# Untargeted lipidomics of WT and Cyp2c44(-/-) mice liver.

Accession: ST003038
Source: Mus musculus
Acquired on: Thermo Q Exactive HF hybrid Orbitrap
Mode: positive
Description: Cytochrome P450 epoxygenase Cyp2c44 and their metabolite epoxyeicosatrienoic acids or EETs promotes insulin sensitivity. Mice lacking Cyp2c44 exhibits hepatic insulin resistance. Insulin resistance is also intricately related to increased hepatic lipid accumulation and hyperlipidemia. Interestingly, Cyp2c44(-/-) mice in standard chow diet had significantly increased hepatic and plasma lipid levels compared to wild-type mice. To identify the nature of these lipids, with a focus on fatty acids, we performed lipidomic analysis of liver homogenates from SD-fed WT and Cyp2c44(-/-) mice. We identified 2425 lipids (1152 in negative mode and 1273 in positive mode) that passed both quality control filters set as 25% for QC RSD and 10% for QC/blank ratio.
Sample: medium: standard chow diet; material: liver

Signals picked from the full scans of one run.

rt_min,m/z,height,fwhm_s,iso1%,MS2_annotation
0.24,214.0892,4.7e7,34,-,
0.38,300.2893,1.2e7,32,20,
0.39,281.2473,2.6e7,34,-,C18H33O2+
0.44,257.2472,2.0e7,28,16,
0.46,283.2628,3.0e7,32,21,C18H35O2+
0.46,255.2316,1.1e7,32,20,C16H31O2+
1.32,226.9514,1.1e8,8,3,
1.32,362.9261,4.3e7,8,6,
1.32,430.9132,4.0e7,8,7,
1.32,294.9389,3.1e7,8,5,
1.32,498.9004,2.8e7,8,9,
1.32,566.8885,2.0e7,8,9,
1.32,634.8768,1.5e7,6,10,
1.32,702.8644,1.1e7,6,12,
1.34,242.9254,1.4e7,8,4,
1.36,216.1707,1.3e7,11,10,C10H22N3O2+
1.39,229.2022,3.8e7,13,12,C11H25N4O+
1.41,299.2078,1.2e7,5,16,
1.46,273.2284,4.2e7,13,14,C13H29N4O2+
1.46,255.1814,2.1e7,9,12,
1.46,277.1634,1.8e7,12,11,
1.47,261.2284,1.5e7,10,13,
1.48,272.1492,2.4e7,9,14,
1.48,260.1492,2.4e7,10,12,C12H22NO5+
1.48,290.1596,2.3e7,11,15,C13H24NO6+
1.48,278.1596,1.0e7,8,-,
1.49,274.1647,4.7e7,9,14,C13H24NO5+
1.49,336.2014,2.4e7,10,17,C15H30NO7+
1.49,332.1702,1.9e7,11,17,C15H26NO7+
1.49,390.2118,1.2e7,20,-,C18H32NO8+
1.51,332.2065,1.7e7,13,17,
1.52,262.1648,2.0e7,11,12,
1.52,346.1857,1.1e7,14,18,
1.52,227.1277,1.1e7,11,14,
1.54,244.1543,1.8e7,9,13,C12H22NO4+
1.54,302.1597,1.4e7,11,15,
1.57,318.1910,5.3e7,9,17,C15H28NO6+
1.59,348.2014,2.8e7,10,17,C16H30NO7+
1.59,374.2170,1.9e7,18,20,C18H32NO7+
1.59,316.1753,1.8e7,14,16,C15H26NO6+
